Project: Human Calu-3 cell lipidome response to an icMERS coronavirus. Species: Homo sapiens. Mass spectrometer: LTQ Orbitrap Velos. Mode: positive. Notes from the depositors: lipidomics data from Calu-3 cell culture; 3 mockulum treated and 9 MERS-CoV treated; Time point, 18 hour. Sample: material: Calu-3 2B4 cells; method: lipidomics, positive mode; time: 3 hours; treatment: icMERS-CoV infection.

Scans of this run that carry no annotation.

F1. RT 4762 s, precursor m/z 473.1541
{"mass_to_charge": [195.012, 237.046, 287.088, 385.292, 388.288, 389.174, 399.416, 413.075, 415.209, 416.253, 417.262, 429.270, 437.126, 454.544, 455.413, 456.259],
 "y": [10, 100, 5, 5, 4, 4, 4, 20, 15, 4, 79, 6, 7, 10, 25, 10]}

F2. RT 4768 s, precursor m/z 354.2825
{"mass_to_charge": [102.967, 175.016, 293.974, 336.242, 337.258],
 "y": [100, 62, 5, 26, 34]}

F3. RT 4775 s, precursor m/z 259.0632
{"mass_to_charge": [129.117, 151.031, 156.955, 173.152, 173.983, 175.069, 177.100, 184.967, 196.073, 198.092, 199.092, 201.207, 202.079, 206.179, 211.147, 216.936, 217.899, 230.142, 231.247, 240.211, 241.160, 242.238],
 "y": [5, 7, 24, 5, 18, 6, 11, 7, 6, 6, 31, 10, 7, 5, 11, 100, 10, 6, 8, 14, 95, 25]}

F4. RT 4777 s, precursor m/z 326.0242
{"mass_to_charge": [223.977, 224.978, 266.005, 266.988],
 "y": [7, 34, 43, 100]}

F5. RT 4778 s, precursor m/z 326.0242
{"mass_to_charge": [241.179, 251.215, 262.990, 265.129, 266.036, 267.000, 268.141, 284.225, 290.322, 307.332, 308.236, 309.186],
 "y": [4, 5, 5, 14, 100, 24, 7, 8, 4, 26, 31, 14]}

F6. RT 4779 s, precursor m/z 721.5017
{"mass_to_charge": [107.937, 134.073, 184.073, 216.130, 237.064, 262.722, 275.701, 300.684, 400.995, 459.854, 605.367, 661.483, 669.812, 704.422],
 "y": [4, 5, 100, 5, 5, 5, 6, 4, 15, 5, 6, 4, 4, 5]}

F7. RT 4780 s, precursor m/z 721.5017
{"mass_to_charge": [184.052, 465.403, 563.194, 575.649, 577.922, 597.704, 636.112, 637.131, 638.866, 639.520, 647.552, 661.453, 662.386, 663.548, 664.527, 677.117, 679.419, 685.602, 686.738, 702.688, 703.656, 704.729],
 "y": [28, 15, 12, 9, 10, 12, 15, 29, 10, 15, 20, 95, 17, 48, 14, 13, 14, 13, 10, 24, 100, 12]}

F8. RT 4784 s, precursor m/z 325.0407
{"mass_to_charge": [123.059, 179.147, 181.060, 193.074, 209.107, 237.187, 243.090, 247.254, 249.189, 251.142, 264.100, 265.015, 266.097, 267.124, 279.217, 282.226, 283.088, 289.212, 306.271, 307.240, 308.283],
 "y": [4, 4, 14, 13, 6, 9, 8, 5, 4, 9, 10, 100, 30, 18, 7, 6, 7, 13, 24, 100, 8]}

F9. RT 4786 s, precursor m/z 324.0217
{"mass_to_charge": [222.976, 264.002, 264.986],
 "y": [18, 46, 100]}

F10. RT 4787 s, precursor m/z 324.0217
{"mass_to_charge": [179.073, 180.064, 211.964, 221.143, 236.052, 237.154, 238.988, 249.182, 263.244, 264.012, 264.952, 266.095, 267.048, 268.189, 278.251, 279.246, 280.195, 282.228, 288.199, 305.207, 306.227, 307.245],
 "y": [13, 17, 12, 7, 8, 10, 11, 9, 13, 91, 55, 24, 9, 9, 9, 8, 11, 34, 10, 67, 100, 24]}

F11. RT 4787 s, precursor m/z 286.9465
{"mass_to_charge": [104.992, 177.067],
 "y": [100, 22]}

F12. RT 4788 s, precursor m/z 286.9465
{"mass_to_charge": [104.888, 177.060, 203.182, 204.873, 213.260, 227.030, 228.978, 241.193, 244.096, 245.016, 251.195, 259.207, 268.172, 269.143, 270.112],
 "y": [100, 8, 4, 22, 12, 17, 18, 5, 7, 10, 10, 5, 9, 47, 9]}

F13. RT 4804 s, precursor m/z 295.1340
{"mass_to_charge": [123.000, 138.984, 159.161, 177.133, 178.980, 193.078, 207.179, 221.154, 234.077, 235.092, 237.034, 251.223, 253.085, 259.201, 267.299, 276.268, 277.180, 278.144],
 "y": [5, 4, 6, 4, 18, 6, 11, 5, 4, 32, 24, 6, 10, 10, 6, 5, 100, 15]}

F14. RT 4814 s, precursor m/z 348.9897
{"mass_to_charge": [179.056, 187.153, 191.142, 193.223, 211.251, 235.270, 246.998, 261.145, 267.010, 273.186, 289.190, 290.238, 291.158, 305.271, 307.113, 307.915, 313.332, 320.360, 330.314, 331.325, 332.334, 340.212],
 "y": [7, 7, 7, 6, 9, 16, 6, 7, 29, 7, 21, 8, 28, 21, 9, 7, 8, 7, 14, 100, 13, 6]}

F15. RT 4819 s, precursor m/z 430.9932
{"mass_to_charge": [98.984, 104.992, 208.952, 210.949, 311.293, 320.919, 343.015, 361.031, 364.864, 372.955],
 "y": [100, 60, 50, 23, 29, 9, 9, 4, 8, 4]}

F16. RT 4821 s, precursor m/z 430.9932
{"mass_to_charge": [104.923, 208.839, 210.916, 237.011, 311.255, 312.372, 318.912, 320.850, 342.020, 343.127, 346.093, 349.009, 370.180, 371.121, 372.227, 373.255, 385.324, 386.267, 389.223, 412.300, 413.286, 414.226],
 "y": [17, 15, 9, 29, 46, 8, 54, 100, 10, 21, 14, 36, 13, 43, 11, 27, 9, 10, 9, 16, 81, 14]}

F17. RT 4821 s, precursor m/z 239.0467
{"mass_to_charge": [116.967, 117.971, 134.978, 138.000, 138.984, 156.010, 162.000, 179.026, 180.010, 180.994, 182.153, 195.035, 196.039, 196.169, 197.040, 222.185],
 "y": [100, 40, 5, 70, 6, 5, 27, 39, 5, 39, 15, 40, 90, 4, 42, 6]}

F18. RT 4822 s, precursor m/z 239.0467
{"mass_to_charge": [133.149, 138.056, 177.162, 178.170, 178.993, 179.845, 181.002, 182.148, 193.164, 194.983, 196.018, 197.011, 221.160, 222.175],
 "y": [5, 5, 4, 5, 100, 5, 5, 10, 5, 31, 60, 38, 37, 6]}

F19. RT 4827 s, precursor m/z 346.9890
{"mass_to_charge": [165.096, 187.050, 193.179, 204.813, 247.162, 259.282, 261.910, 264.960, 273.212, 285.187, 287.094, 289.153, 290.184, 291.220, 301.253, 303.367, 305.056, 311.318, 315.198, 328.361, 329.324, 330.327],
 "y": [6, 13, 6, 9, 7, 6, 7, 15, 6, 7, 36, 21, 9, 22, 7, 9, 22, 12, 13, 10, 100, 22]}

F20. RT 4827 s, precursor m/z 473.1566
{"mass_to_charge": [103.075, 104.991, 116.968, 120.872, 195.035, 195.098, 217.018, 237.082, 253.140, 296.943, 361.156, 417.217],
 "y": [10, 12, 10, 5, 99, 8, 6, 54, 5, 10, 34, 100]}

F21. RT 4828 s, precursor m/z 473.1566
{"mass_to_charge": [195.003, 237.060, 388.249, 413.145, 415.267, 416.480, 417.283, 454.548, 455.421, 456.485],
 "y": [7, 100, 4, 15, 11, 5, 70, 7, 30, 5]}

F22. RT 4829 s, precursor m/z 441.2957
{"mass_to_charge": [253.239, 259.147, 269.241, 301.228, 309.160, 311.212, 315.189, 356.188, 357.049, 359.133, 367.259, 381.232, 382.436, 383.194, 385.199, 398.122, 399.345, 405.290, 409.315, 423.299, 424.297, 432.902],
 "y": [9, 20, 12, 10, 22, 24, 35, 14, 13, 18, 21, 92, 24, 43, 15, 9, 9, 13, 9, 100, 28, 9]}

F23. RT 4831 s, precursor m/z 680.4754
{"mass_to_charge": [503.605, 506.282, 518.463, 539.575, 550.344, 563.239, 593.662, 595.318, 596.296, 598.389, 603.382, 606.485, 620.417, 621.687, 622.796, 624.371, 636.758, 638.493, 644.771, 659.920, 662.549, 663.524],
 "y": [6, 8, 6, 6, 6, 6, 6, 27, 6, 9, 9, 6, 34, 26, 44, 33, 9, 10, 6, 7, 100, 44]}

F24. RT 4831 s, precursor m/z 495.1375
{"mass_to_charge": [259.064, 383.140, 439.202],
 "y": [100, 16, 54]}

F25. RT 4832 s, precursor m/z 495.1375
{"mass_to_charge": [259.039, 413.377, 435.208, 436.302, 437.213, 439.237, 459.452, 476.497, 477.406],
 "y": [95, 6, 17, 4, 8, 100, 4, 8, 28]}

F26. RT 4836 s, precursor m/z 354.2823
{"mass_to_charge": [103.008, 175.073, 294.153, 318.298, 336.299, 337.248],
 "y": [100, 54, 8, 5, 27, 27]}

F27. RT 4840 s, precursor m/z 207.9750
{"mass_to_charge": [81.097, 97.991, 109.071, 111.027, 113.149, 121.071, 125.126, 134.137, 134.980, 136.107, 148.101, 149.192, 153.147, 165.152, 166.045, 166.980, 172.063, 179.144, 180.120, 189.136, 190.130, 191.175],
 "y": [13, 9, 21, 14, 20, 17, 13, 12, 9, 7, 21, 42, 11, 79, 81, 67, 17, 27, 100, 52, 61, 98]}

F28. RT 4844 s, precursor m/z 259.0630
{"mass_to_charge": [111.027, 137.071, 147.115, 149.107, 156.953, 174.020, 175.047, 177.049, 181.069, 198.028, 199.081, 203.177, 213.133, 215.148, 216.160, 217.072, 227.083, 231.214, 240.116, 241.158, 242.238, 250.105],
 "y": [7, 14, 7, 6, 26, 11, 11, 16, 6, 16, 22, 7, 14, 26, 7, 100, 14, 9, 12, 83, 21, 5]}

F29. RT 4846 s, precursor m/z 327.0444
{"mass_to_charge": [98.984, 223.994, 224.978, 249.973, 266.004, 266.985, 267.007, 267.992],
 "y": [12, 21, 35, 13, 15, 100, 32, 8]}

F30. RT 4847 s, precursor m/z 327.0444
{"mass_to_charge": [123.022, 132.955, 137.054, 174.895, 182.933, 197.001, 244.983, 250.942, 253.096, 266.278, 266.982, 269.073, 282.944, 285.161, 291.000, 308.277, 309.170, 310.238],
 "y": [5, 7, 6, 5, 4, 9, 4, 31, 5, 5, 100, 10, 6, 6, 5, 7, 29, 6]}
